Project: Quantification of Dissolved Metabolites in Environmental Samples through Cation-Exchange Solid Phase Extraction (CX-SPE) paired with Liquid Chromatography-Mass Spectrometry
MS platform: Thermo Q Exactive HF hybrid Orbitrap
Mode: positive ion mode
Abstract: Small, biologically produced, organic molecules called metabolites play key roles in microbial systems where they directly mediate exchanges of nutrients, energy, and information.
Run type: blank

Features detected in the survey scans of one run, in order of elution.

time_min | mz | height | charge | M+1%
5.82 | 132.066 | 2.4e4 | - | -
5.82 | 78.956 | 2.3e4 | - | -
5.82 | 261.160 | 2.0e4 | - | -
5.82 | 244.118 | 1.7e4 | - | -
5.82 | 388.254 | 1.6e4 | - | -
5.82 | 334.310 | 1.6e4 | - | -
5.82 | 401.207 | 1.6e4 | - | -
5.82 | 127.062 | 1.5e4 | - | -
5.83 | 258.279 | 1.6e4 | - | -
5.85 | 105.045 | 1.2e5 | - | -
5.85 | 136.051 | 4.1e4 | - | -
5.85 | 245.079 | 2.5e4 | - | -
5.85 | 540.535 | 2.4e4 | - | -
5.85 | 352.321 | 1.8e4 | - | -
5.85 | 130.061 | 1.8e4 | - | -
5.85 | 370.233 | 1.7e4 | - | -
5.85 | 358.234 | 1.6e4 | - | -
5.85 | 150.091 | 1.6e4 | - | -
5.85 | 164.118 | 1.5e4 | - | -
5.85 | 110.080 | 1.5e4 | - | -
5.86 | 136.022 | 5.8e4 | - | -
5.88 | 251.223 | 1.6e4 | - | -
5.88 | 185.129 | 1.4e4 | - | -
5.89 | 141.066 | 3.1e4 | - | -
5.89 | 198.149 | 2.9e4 | - | -
5.89 | 209.129 | 2.2e4 | - | -
5.89 | 144.081 | 2.0e4 | - | -
5.89 | 245.194 | 1.5e4 | - | -
5.89 | 233.112 | 1.4e4 | - | -
5.91 | 86.097 | 2.0e4 | - | -
5.91 | 369.101 | 1.7e4 | - | -
5.93 | 115.123 | 2.1e4 | - | -
5.93 | 152.071 | 2.0e4 | - | -
5.94 | 240.142 | 2.2e4 | - | -
5.94 | 143.118 | 2.1e4 | - | -
5.94 | 226.211 | 1.9e4 | - | -
5.94 | 105.034 | 1.8e4 | - | -
5.94 | 121.076 | 1.8e4 | - | -
5.94 | 218.211 | 1.8e4 | - | -
5.94 | 370.186 | 1.8e4 | - | -
5.94 | 240.232 | 1.7e4 | - | -
5.94 | 191.129 | 1.7e4 | - | -
5.94 | 181.033 | 1.6e4 | - | -
5.94 | 286.201 | 1.5e4 | - | -
5.96 | 292.035 | 1.0e5 | - | -
5.96 | 493.327 | 2.0e4 | - | -
5.96 | 161.096 | 1.9e4 | - | -
5.96 | 217.089 | 1.8e4 | - | -
5.97 | 227.220 | 2.1e4 | - | -
5.97 | 298.176 | 2.0e4 | - | -
5.97 | 466.990 | 1.8e4 | - | -
5.97 | 164.118 | 1.8e4 | - | -
5.97 | 268.154 | 1.7e4 | - | -
5.97 | 384.978 | 1.6e4 | - | -
5.97 | 152.118 | 1.6e4 | - | -
5.97 | 155.082 | 1.5e4 | - | -
5.99 | 103.087 | 1.1e5 | - | -
5.99 | 137.082 | 2.1e4 | - | -
5.99 | 164.136 | 1.6e4 | - | -
5.99 | 234.185 | 1.6e4 | - | -
5.99 | 452.321 | 1.5e4 | - | -
6.00 | 252.049 | 3.1e4 | - | -
6.00 | 512.504 | 2.7e4 | - | -
6.00 | 695.145 | 2.2e4 | - | -
6.00 | 100.087 | 2.2e4 | - | -
6.00 | 89.060 | 2.0e4 | - | -
6.00 | 406.056 | 2.0e4 | - | -
6.00 | 504.123 | 1.8e4 | - | -
6.02 | 506.040 | 2.3e4 | - | -
6.02 | 141.074 | 2.2e4 | - | -
6.02 | 156.102 | 2.2e4 | - | -
6.02 | 149.014 | 2.1e4 | - | -
6.02 | 136.971 | 1.6e4 | - | -
6.02 | 421.173 | 1.5e4 | - | -
6.04 | 105.045 | 1.2e5 | - | -
6.04 | 283.165 | 1.8e4 | - | -
6.04 | 316.175 | 1.8e4 | - | -
6.04 | 358.234 | 1.7e4 | - | -
6.04 | 181.109 | 1.6e4 | - | -
6.04 | 140.143 | 1.4e4 | - | -
6.05 | 290.269 | 7.1e4 | - | -
6.05 | 225.033 | 3.3e4 | - | -
6.05 | 212.164 | 1.9e4 | - | -
6.05 | 312.040 | 1.9e4 | - | -
6.05 | 410.183 | 1.9e4 | - | -
6.05 | 304.175 | 1.9e4 | - | -
6.05 | 416.215 | 1.8e4 | - | -
6.05 | 475.143 | 1.8e4 | - | -
6.05 | 180.113 | 1.8e4 | - | -
6.05 | 385.197 | 1.7e4 | - | -
6.05 | 216.066 | 1.6e4 | - | -
6.05 | 388.196 | 1.6e4 | - | -
6.05 | 352.321 | 1.5e4 | - | -
6.07 | 411.260 | 2.9e4 | - | -
6.07 | 135.044 | 1.8e4 | - | -
6.07 | 294.133 | 1.7e4 | - | -
6.08 | 225.123 | 1.9e4 | - | -
6.08 | 189.019 | 1.8e4 | - | -
6.08 | 422.202 | 1.6e4 | - | -
6.10 | 191.129 | 1.4e4 | - | -
6.12 | 247.166 | 2.4e4 | - | -
6.12 | 162.055 | 2.3e4 | - | -
6.12 | 179.064 | 1.8e4 | - | -
6.12 | 119.086 | 1.7e4 | - | -
6.12 | 138.055 | 1.6e4 | - | -
6.13 | 194.129 | 1.8e4 | - | -
6.15 | 313.143 | 3.1e4 | - | -
6.15 | 445.667 | 3.0e4 | - | -
6.15 | 111.081 | 2.2e4 | - | -
6.15 | 114.055 | 2.2e4 | - | -
6.15 | 245.095 | 2.1e4 | - | -
6.15 | 217.107 | 2.0e4 | - | -
6.15 | 152.071 | 1.8e4 | - | -
6.15 | 158.118 | 1.7e4 | - | -
6.16 | 126.077 | 3.2e4 | - | -
6.16 | 150.091 | 2.0e4 | - | -
6.16 | 100.087 | 1.8e4 | - | -
6.18 | 467.147 | 2.2e4 | - | -
6.18 | 252.940 | 1.8e4 | - | -
6.19 | 222.113 | 2.8e4 | - | -
6.19 | 170.118 | 2.5e4 | - | -
6.19 | 550.709 | 2.2e4 | - | -
6.19 | 120.056 | 2.0e4 | - | -
6.19 | 220.169 | 1.6e4 | - | -
6.19 | 82.049 | 1.5e4 | - | -
6.19 | 420.332 | 1.5e4 | - | -
6.21 | 244.118 | 2.1e4 | - | -
6.21 | 89.060 | 2.0e4 | - | -
6.21 | 167.118 | 2.0e4 | - | -
6.21 | 211.295 | 1.8e4 | - | -
6.21 | 308.197 | 1.8e4 | - | -
6.21 | 218.211 | 1.7e4 | - | -
6.21 | 663.453 | 1.6e4 | - | -
6.21 | 493.327 | 1.5e4 | - | -
6.21 | 300.202 | 1.4e4 | - | -
6.22 | 258.243 | 2.1e4 | - | -
6.22 | 412.993 | 1.8e4 | - | -
6.22 | 286.201 | 1.5e4 | - | -
6.24 | 213.094 | 1.1e5 | - | -
6.24 | 251.985 | 1.7e4 | - | -
6.24 | 398.994 | 1.5e4 | - | -
6.26 | 474.144 | 3.3e4 | - | -
6.26 | 140.959 | 2.0e4 | - | -
6.26 | 149.060 | 1.6e4 | - | -
6.27 | 503.124 | 7.4e4 | - | -
6.27 | 461.139 | 3.0e4 | - | -
6.27 | 403.234 | 2.2e4 | - | -
6.27 | 132.056 | 2.1e4 | - | -
6.27 | 121.040 | 2.1e4 | - | -
6.27 | 421.173 | 1.8e4 | - | -
6.27 | 82.053 | 1.6e4 | - | -
6.27 | 212.164 | 1.5e4 | - | -
6.29 | 105.045 | 1.2e5 | - | -
6.29 | 339.621 | 7.6e4 | 2 | 30
6.29 | 335.158 | 2.0e4 | - | -
6.29 | 421.234 | 1.9e4 | - | -
6.29 | 170.027 | 1.9e4 | - | -
6.29 | 216.124 | 1.8e4 | - | -
6.29 | 170.129 | 1.5e4 | - | -
6.30 | 579.689 | 1.9e4 | - | -
6.30 | 159.030 | 1.8e4 | - | -
6.30 | 354.051 | 1.7e4 | - | -
6.30 | 181.109 | 1.7e4 | - | -
6.32 | 85.040 | 1.8e4 | - | -
6.33 | 504.123 | 2.0e4 | - | -
6.33 | 312.041 | 1.9e4 | - | -
6.35 | 505.120 | 2.6e4 | - | -
6.35 | 144.927 | 2.1e4 | - | -
6.35 | 430.019 | 1.8e4 | - | -
6.35 | 416.215 | 1.6e4 | - | -
6.37 | 195.027 | 1.1e5 | - | -
6.37 | 161.096 | 2.0e4 | - | -
6.37 | 185.129 | 1.6e4 | - | -
6.37 | 108.081 | 1.6e4 | - | -
6.38 | 126.077 | 3.3e4 | - | -
6.38 | 406.203 | 2.8e4 | - | -
6.38 | 89.060 | 2.0e4 | - | -
6.38 | 217.089 | 1.4e4 | - | -
6.41 | 354.336 | 2.6e4 | - | -
6.41 | 318.300 | 2.4e4 | - | -
6.41 | 466.991 | 2.0e4 | - | -
6.41 | 319.055 | 1.9e4 | - | -
6.41 | 165.139 | 1.8e4 | - | -
6.41 | 283.165 | 1.7e4 | - | -
6.41 | 152.107 | 1.7e4 | - | -
6.41 | 286.202 | 1.5e4 | - | -
6.43 | 151.033 | 2.2e4 | - | -
6.43 | 167.118 | 1.9e4 | - | -
6.43 | 251.223 | 1.6e4 | - | -
6.43 | 452.321 | 1.5e4 | - | -
6.45 | 380.174 | 6.2e4 | - | -
6.45 | 105.034 | 1.9e4 | - | -
6.45 | 234.185 | 1.8e4 | - | -
6.45 | 212.164 | 1.5e4 | - | -
6.46 | 394.190 | 3.7e4 | - | -
6.46 | 139.018 | 1.8e4 | - | -
6.46 | 240.233 | 1.6e4 | - | -
6.46 | 220.169 | 1.6e4 | - | -
6.46 | 358.162 | 1.6e4 | - | -
6.48 | 127.050 | 2.0e4 | - | -
